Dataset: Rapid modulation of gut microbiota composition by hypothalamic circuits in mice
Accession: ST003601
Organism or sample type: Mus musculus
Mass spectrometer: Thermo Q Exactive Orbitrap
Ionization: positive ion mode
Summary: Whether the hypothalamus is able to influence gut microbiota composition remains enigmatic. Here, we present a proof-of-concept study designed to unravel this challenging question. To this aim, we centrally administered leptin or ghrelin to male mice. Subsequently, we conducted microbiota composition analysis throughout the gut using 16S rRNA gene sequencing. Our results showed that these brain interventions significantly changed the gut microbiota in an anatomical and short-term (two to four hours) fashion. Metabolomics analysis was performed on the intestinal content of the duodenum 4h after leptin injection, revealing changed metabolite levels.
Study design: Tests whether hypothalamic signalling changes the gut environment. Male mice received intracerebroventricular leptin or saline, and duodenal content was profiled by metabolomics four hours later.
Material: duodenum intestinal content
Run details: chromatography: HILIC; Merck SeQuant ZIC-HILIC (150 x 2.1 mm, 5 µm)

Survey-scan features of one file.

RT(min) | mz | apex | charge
0.10 | 79.990 | 2.9e5 | -
0.21 | 84.081 | 1.4e6 | -
0.21 | 105.042 | 8.3e5 | -
0.21 | 60.045 | 3.3e5 | -
0.21 | 60.081 | 1.9e5 | -
0.21 | 62.060 | 1.2e5 | -
0.43 | 76.039 | 2.3e5 | -
0.49 | 88.076 | 5.0e5 | -
0.49 | 79.990 | 3.7e5 | -
0.49 | 61.040 | 1.8e5 | -
0.49 | 84.044 | 1.0e5 | -
0.54 | 151.061 | 1.5e6 | -
0.54 | 116.071 | 1.4e6 | -
0.54 | 105.042 | 1.1e6 | -
0.54 | 64.016 | 8.9e5 | -
0.54 | 60.081 | 2.3e5 | -
0.54 | 83.081 | 1.7e5 | -
0.54 | 121.974 | 1.1e5 | -
0.59 | 96.057 | 5.5e4 | -
0.65 | 95.064 | 4.9e4 | -
0.70 | 298.274 | 2.0e5 | -
0.70 | 82.053 | 7.6e4 | -
0.87 | 293.247 | 1.2e6 | -
0.87 | 312.289 | 6.5e5 | -
0.87 | 307.227 | 5.6e5 | -
0.87 | 291.232 | 2.0e5 | -
0.87 | 310.274 | 1.1e5 | -
0.92 | 355.284 | 1.3e6 | -
0.92 | 372.311 | 1.1e6 | -
0.92 | 520.508 | 9.3e5 | -
0.92 | 369.351 | 8.8e5 | -
0.92 | 388.305 | 6.8e5 | -
0.92 | 295.227 | 5.9e5 | -
0.92 | 277.216 | 5.2e5 | -
0.92 | 279.232 | 4.9e5 | -
0.92 | 329.268 | 3.2e5 | -
0.92 | 335.258 | 2.4e5 | -
0.92 | 377.320 | 2.1e5 | -
0.92 | 327.253 | 1.7e5 | -
0.98 | 207.159 | 1.4e6 | -
0.98 | 351.253 | 1.3e6 | -
0.98 | 224.186 | 1.2e6 | -
0.98 | 171.149 | 6.4e5 | -
0.98 | 337.237 | 6.2e5 | -
0.98 | 313.237 | 5.8e5 | -
0.98 | 139.112 | 5.0e5 | -
0.98 | 180.102 | 4.7e5 | -
0.98 | 404.300 | 4.6e5 | -
0.98 | 339.253 | 4.3e5 | -
0.98 | 326.305 | 4.1e5 | -
0.98 | 168.102 | 4.1e5 | -
0.98 | 297.242 | 3.7e5 | -
0.98 | 321.242 | 3.6e5 | -
0.98 | 143.107 | 2.8e5 | -
0.98 | 351.217 | 2.8e5 | -
0.98 | 157.122 | 2.7e5 | -
0.98 | 391.284 | 2.7e5 | -
0.98 | 228.196 | 2.5e5 | -
0.98 | 293.211 | 2.5e5 | -
0.98 | 322.274 | 2.4e5 | -
0.98 | 102.055 | 2.4e5 | -
0.98 | 212.128 | 2.3e5 | -
0.98 | 251.185 | 2.3e5 | -
0.98 | 309.206 | 2.2e5 | -
0.98 | 357.263 | 2.1e5 | -
0.98 | 239.164 | 1.7e5 | -
0.98 | 125.096 | 1.6e5 | -
0.98 | 223.169 | 1.3e5 | -
0.98 | 121.101 | 1.2e5 | -
0.98 | 83.049 | 9.0e4 | -
0.98 | 422.290 | 7.0e4 | -
0.98 | 175.132 | 4.8e4 | -
1.03 | 261.127 | 1.3e6 | -
1.03 | 84.057 | 9.6e5 | -
1.03 | 60.045 | 8.6e5 | -
1.03 | 256.175 | 7.2e5 | -
1.03 | 424.305 | 5.2e5 | -
1.03 | 285.217 | 4.6e5 | -
1.03 | 273.181 | 3.5e5 | -
1.03 | 61.040 | 3.1e5 | -
1.03 | 358.233 | 2.5e5 | -
1.03 | 360.195 | 2.4e5 | -
1.03 | 480.278 | 2.4e5 | -
1.03 | 291.170 | 2.3e5 | -
1.03 | 172.133 | 1.5e5 | -
1.03 | 277.154 | 1.3e5 | -
1.09 | 501.307 | 1.2e6 | -
1.09 | 210.149 | 1.0e6 | -
1.09 | 181.133 | 2.5e5 | -
1.09 | 385.244 | 1.3e5 | -
1.09 | 208.133 | 1.2e5 | -
1.09 | 154.086 | 9.9e4 | -
1.09 | 161.074 | 9.5e4 | -
1.09 | 300.192 | 6.8e4 | -
1.09 | 156.102 | 4.8e4 | -
1.15 | 130.086 | 1.6e6 | 1
1.15 | 201.123 | 5.3e5 | -
1.15 | 215.139 | 5.1e5 | -
1.15 | 136.112 | 3.6e5 | -
1.15 | 192.138 | 2.2e5 | -
1.15 | 144.102 | 1.7e5 | -
1.15 | 167.118 | 1.3e5 | -
1.15 | 306.279 | 1.1e5 | -
1.15 | 222.149 | 6.4e4 | -
1.20 | 217.118 | 2.6e5 | -
1.20 | 169.134 | 1.3e5 | -
1.20 | 108.081 | 5.8e4 | -
1.26 | 593.333 | 1.4e6 | 1
1.26 | 271.201 | 3.4e5 | -
1.26 | 71.060 | 2.3e5 | -
1.26 | 390.284 | 1.7e5 | -
1.26 | 174.128 | 1.5e5 | -
1.26 | 206.102 | 9.2e4 | -
1.26 | 158.118 | 9.2e4 | -
1.32 | 210.112 | 7.4e5 | -
1.32 | 158.096 | 3.7e5 | -
1.32 | 180.102 | 3.7e5 | -
1.32 | 305.186 | 3.1e5 | -
1.32 | 287.196 | 2.5e5 | -
1.32 | 335.196 | 2.1e5 | -
1.32 | 170.063 | 2.0e5 | -
1.32 | 353.232 | 1.4e5 | -
1.32 | 371.243 | 1.4e5 | -
1.32 | 212.164 | 1.4e5 | -
1.32 | 406.280 | 1.4e5 | -
1.32 | 357.264 | 1.2e5 | -
1.32 | 214.144 | 1.1e5 | -
1.32 | 196.097 | 1.1e5 | -
1.32 | 348.273 | 7.9e4 | -
1.32 | 389.254 | 7.8e4 | -
1.32 | 209.138 | 5.0e4 | -
1.37 | 242.138 | 1.0e6 | -
1.37 | 358.233 | 1.0e6 | 1
1.37 | 245.095 | 5.7e5 | -
1.37 | 205.107 | 5.2e5 | -
1.37 | 256.154 | 3.3e5 | -
1.37 | 305.152 | 3.3e5 | -
1.37 | 144.081 | 3.2e5 | -
1.37 | 233.120 | 3.1e5 | -
1.37 | 174.112 | 1.6e5 | -
1.37 | 228.159 | 1.6e5 | -
1.37 | 339.253 | 1.5e5 | -
1.37 | 196.133 | 1.3e5 | -
1.37 | 129.102 | 1.2e5 | -
1.37 | 268.154 | 1.0e5 | -
1.37 | 159.124 | 4.6e4 | -
1.37 | 139.087 | 3.6e4 | -
1.42 | 212.149 | 1.8e6 | -
1.42 | 346.179 | 1.8e6 | -
1.42 | 130.159 | 1.6e6 | -
1.42 | 116.071 | 1.1e6 | 1
1.42 | 88.039 | 8.2e5 | -
1.42 | 151.096 | 7.2e5 | -
1.42 | 104.071 | 5.7e5 | -
1.42 | 168.123 | 5.5e5 | -
1.42 | 105.042 | 2.9e5 | -
1.42 | 64.016 | 2.9e5 | -
1.42 | 214.107 | 2.6e5 | -
1.42 | 186.112 | 2.5e5 | -
1.42 | 79.990 | 1.9e5 | -
1.42 | 76.039 | 1.8e5 | -
1.42 | 84.044 | 1.5e5 | -
1.42 | 288.155 | 1.4e5 | -
1.42 | 328.186 | 1.3e5 | -
1.42 | 120.081 | 1.2e5 | -
1.42 | 145.985 | 8.5e4 | -
1.42 | 70.065 | 4.1e4 | -
1.48 | 256.175 | 1.6e6 | -
1.48 | 424.305 | 1.2e6 | 1
1.48 | 239.149 | 1.2e6 | -
1.48 | 376.190 | 1.1e6 | -
1.48 | 273.180 | 8.7e5 | -
1.48 | 372.249 | 7.7e5 | -
1.48 | 60.045 | 7.5e5 | -
1.48 | 356.254 | 6.8e5 | -
1.48 | 279.137 | 6.5e5 | -
1.48 | 149.074 | 6.4e5 | -
1.48 | 358.179 | 6.1e5 | -
1.48 | 300.201 | 5.9e5 | -
1.48 | 231.134 | 5.9e5 | -
1.48 | 360.195 | 4.4e5 | -
1.48 | 319.168 | 3.6e5 | -
1.48 | 176.038 | 3.5e5 | -
1.48 | 212.128 | 3.3e5 | -
1.48 | 146.081 | 2.7e5 | -
1.48 | 158.081 | 2.6e5 | -
1.48 | 483.351 | 2.4e5 | -
1.48 | 177.054 | 1.9e5 | -
1.48 | 182.081 | 1.1e5 | -
1.48 | 142.086 | 9.5e4 | -
1.48 | 164.037 | 8.9e4 | -
1.53 | 119.060 | 1.2e6 | -
1.53 | 344.261 | 1.1e6 | -
1.53 | 79.041 | 9.9e5 | -
1.53 | 372.292 | 6.5e5 | -
1.53 | 132.065 | 6.2e5 | -
1.53 | 243.170 | 5.5e5 | -
1.53 | 344.227 | 5.1e5 | -
1.53 | 112.076 | 4.5e5 | -
1.53 | 359.192 | 4.3e5 | -
1.53 | 115.050 | 4.0e5 | -
1.53 | 328.222 | 3.5e5 | -
1.53 | 390.205 | 1.8e5 | -
1.53 | 316.186 | 1.6e5 | -
1.53 | 204.123 | 1.6e5 | -
1.53 | 292.227 | 1.1e5 | -
1.53 | 110.060 | 6.8e4 | -
1.53 | 109.072 | 6.2e4 | -
1.53 | 81.025 | 5.6e4 | -
1.59 | 342.238 | 1.4e6 | 1
1.59 | 473.242 | 1.0e6 | -
1.59 | 362.174 | 7.1e5 | 1
1.59 | 314.207 | 6.5e5 | -
1.59 | 146.060 | 5.3e5 | -
1.59 | 217.118 | 4.2e5 | -
1.59 | 443.286 | 3.9e5 | -
1.59 | 344.217 | 3.4e5 | -
1.59 | 401.239 | 3.3e5 | -
1.59 | 457.302 | 1.3e5 | -
1.59 | 140.071 | 4.6e4 | -
1.64 | 534.363 | 1.1e6 | -
1.64 | 385.244 | 1.1e6 | 1
1.64 | 302.171 | 9.0e5 | -
1.64 | 152.107 | 7.0e5 | -
1.64 | 246.152 | 6.7e5 | 1
1.64 | 170.117 | 5.5e5 | -
1.64 | 208.064 | 5.2e5 | -
1.64 | 388.254 | 4.7e5 | -
1.64 | 83.058 | 4.6e5 | -
1.64 | 360.212 | 3.0e5 | -
1.64 | 406.233 | 2.3e5 | -
1.64 | 445.265 | 2.2e5 | -
1.64 | 526.323 | 1.9e5 | -
1.64 | 128.107 | 1.8e5 | -
1.64 | 126.091 | 1.4e5 | -
1.64 | 802.676 | 1.2e5 | -
1.64 | 355.284 | 1.2e5 | -
1.64 | 376.222 | 1.1e5 | -
1.70 | 84.081 | 1.5e6 | -
1.70 | 139.050 | 1.5e6 | -
1.70 | 164.093 | 1.4e6 | -
1.70 | 340.085 | 1.3e6 | -
1.70 | 404.227 | 1.2e6 | -
1.70 | 305.170 | 9.9e5 | -
1.70 | 357.111 | 9.5e5 | -
1.70 | 193.159 | 8.9e5 | -
1.70 | 187.108 | 6.5e5 | -
1.70 | 389.185 | 5.2e5 | -
1.70 | 256.102 | 4.1e5 | -
1.70 | 427.291 | 3.6e5 | -
1.70 | 299.139 | 3.1e5 | -
1.70 | 198.112 | 2.8e5 | -
1.70 | 230.165 | 2.2e5 | -
1.70 | 227.175 | 2.1e5 | -
1.70 | 229.155 | 2.0e5 | -
1.70 | 135.117 | 1.9e5 | -
1.70 | 373.221 | 1.8e5 | -
1.70 | 400.244 | 1.5e5 | -
1.70 | 387.223 | 9.9e4 | -
1.70 | 455.287 | 8.4e4 | -
1.70 | 318.173 | 8.3e4 | -
1.75 | 716.567 | 1.5e6 | 1
1.75 | 542.355 | 1.2e6 | -
1.75 | 381.180 | 7.3e5 | -
1.75 | 255.065 | 5.9e5 | -
1.75 | 348.158 | 3.9e5 | -
1.75 | 104.107 | 3.8e5 | -
1.75 | 484.363 | 3.6e5 | -
1.75 | 479.250 | 2.2e5 | -
1.75 | 484.311 | 8.7e4 | -
1.75 | 103.955 | 5.3e4 | -
1.81 | 154.069 | 1.7e6 | -
1.81 | 376.153 | 1.4e6 | 1
1.81 | 346.197 | 1.1e6 | -
1.81 | 261.144 | 9.8e5 | -
1.81 | 178.090 | 7.7e5 | -
1.81 | 290.117 | 4.1e5 | -
1.81 | 432.280 | 3.2e5 | -
1.81 | 243.134 | 1.5e5 | -
1.81 | 287.160 | 1.2e5 | -
1.81 | 532.279 | 9.4e4 | -
1.86 | 464.300 | 8.2e5 | -
1.86 | 154.050 | 7.3e5 | -
1.86 | 244.154 | 5.4e5 | -
1.86 | 245.149 | 4.8e5 | -
1.86 | 184.097 | 3.5e5 | -
1.86 | 127.087 | 2.4e5 | -
1.86 | 475.276 | 1.2e5 | -
1.86 | 316.132 | 1.2e5 | -
1.86 | 165.091 | 6.4e4 | -
1.86 | 167.082 | 4.4e4 | -
1.92 | 330.202 | 1.6e6 | 1
1.92 | 190.090 | 1.3e6 | -
1.92 | 533.325 | 1.3e6 | 1
1.92 | 208.064 | 1.0e6 | -
1.92 | 286.176 | 9.7e5 | -
1.92 | 316.186 | 7.8e5 | 1
1.92 | 308.070 | 7.5e5 | -
1.92 | 114.055 | 6.5e5 | -
1.92 | 472.222 | 6.4e5 | 1
1.92 | 176.038 | 5.9e5 | -
1.92 | 290.142 | 4.6e5 | -
1.92 | 376.207 | 3.5e5 | -
1.92 | 318.148 | 3.4e5 | -
1.92 | 390.235 | 3.4e5 | -
1.92 | 88.076 | 3.1e5 | -
1.92 | 358.197 | 2.7e5 | -
1.92 | 413.239 | 2.6e5 | -
1.92 | 247.129 | 2.3e5 | -
1.92 | 83.081 | 2.3e5 | -
1.92 | 154.062 | 2.2e5 | -
1.92 | 234.185 | 2.2e5 | -
1.92 | 185.092 | 2.2e5 | -
1.92 | 501.291 | 2.1e5 | -
1.92 | 516.299 | 2.0e5 | 1
1.92 | 433.211 | 1.7e5 | -
1.92 | 642.421 | 1.7e5 | -
1.92 | 500.307 | 1.7e5 | -
1.92 | 199.108 | 1.7e5 | -
1.92 | 161.092 | 1.6e5 | -
1.92 | 415.255 | 1.4e5 | -
1.92 | 227.139 | 1.4e5 | -
1.92 | 224.076 | 1.3e5 | -
1.92 | 138.055 | 1.3e5 | -
1.92 | 142.123 | 1.2e5 | -
1.92 | 141.113 | 1.2e5 | -
1.92 | 459.281 | 1.1e5 | -
1.92 | 229.118 | 9.9e4 | -
1.92 | 514.374 | 9.8e4 | -
1.92 | 102.055 | 9.6e4 | -
1.92 | 470.297 | 8.1e4 | -
1.92 | 512.307 | 8.0e4 | -
1.92 | 241.118 | 7.9e4 | -
1.92 | 284.160 | 7.8e4 | -
1.92 | 85.066 | 6.3e4 | -
1.92 | 148.043 | 6.3e4 | -
1.92 | 301.212 | 6.3e4 | -
1.92 | 225.123 | 6.0e4 | -
1.92 | 139.087 | 5.6e4 | -
1.92 | 555.349 | 4.4e4 | -
1.97 | 300.192 | 1.0e6 | -
1.97 | 314.207 | 6.3e5 | -
1.97 | 259.165 | 3.0e5 | -
1.97 | 177.164 | 2.9e5 | -
1.97 | 195.174 | 2.6e5 | -
1.97 | 501.335 | 2.5e5 | -
1.97 | 497.304 | 1.4e5 | -
1.97 | 476.306 | 1.4e5 | -
1.97 | 419.196 | 1.3e5 | -
1.97 | 269.149 | 1.2e5 | -
1.97 | 155.082 | 6.5e4 | -
2.02 | 156.102 | 1.5e6 | -
2.02 | 417.234 | 5.4e5 | -
2.02 | 190.107 | 4.6e5 | -
2.02 | 172.097 | 4.1e5 | -
2.02 | 173.128 | 4.0e5 | -
2.02 | 123.085 | 3.1e5 | -
2.02 | 638.389 | 2.4e5 | -
2.02 | 344.218 | 2.1e5 | -
2.02 | 399.224 | 1.5e5 | -
2.02 | 504.248 | 1.4e5 | -
2.02 | 526.269 | 1.3e5 | -
2.02 | 166.123 | 1.2e5 | -
2.02 | 148.112 | 1.1e5 | -
2.02 | 473.297 | 7.6e4 | -
2.02 | 636.373 | 7.1e4 | -
2.02 | 131.118 | 3.9e4 | -
2.08 | 497.358 | 1.2e6 | 1
2.08 | 844.686 | 7.6e5 | 1
2.08 | 298.097 | 6.7e5 | -
2.08 | 480.332 | 6.6e5 | 1
2.08 | 334.143 | 6.6e5 | -
2.08 | 425.239 | 5.5e5 | -
2.08 | 170.081 | 3.3e5 | -
2.08 | 155.118 | 3.2e5 | -
2.08 | 213.123 | 2.3e5 | -
2.08 | 263.106 | 2.3e5 | -
2.08 | 185.128 | 2.3e5 | -
2.08 | 152.065 | 1.8e5 | -
2.08 | 293.149 | 1.4e5 | -
2.08 | 816.655 | 1.1e5 | -
2.08 | 168.102 | 9.5e4 | -
2.08 | 152.058 | 4.6e4 | -
2.13 | 669.414 | 1.7e6 | 1
2.13 | 444.245 | 1.3e6 | 1
2.13 | 164.074 | 7.8e5 | -
2.13 | 191.048 | 6.2e5 | -
2.13 | 461.272 | 6.1e5 | -
2.13 | 403.201 | 5.5e5 | -
2.13 | 183.113 | 3.2e5 | -
2.13 | 320.160 | 2.3e5 | -
2.13 | 431.250 | 2.1e5 | -
2.13 | 466.316 | 1.9e5 | -
2.13 | 790.640 | 1.9e5 | 1
2.13 | 818.671 | 1.9e5 | 1
2.13 | 144.066 | 1.4e5 | -
2.13 | 483.343 | 1.4e5 | -
2.13 | 595.378 | 1.4e5 | -
2.13 | 261.127 | 1.3e5 | -
2.13 | 159.113 | 1.2e5 | -
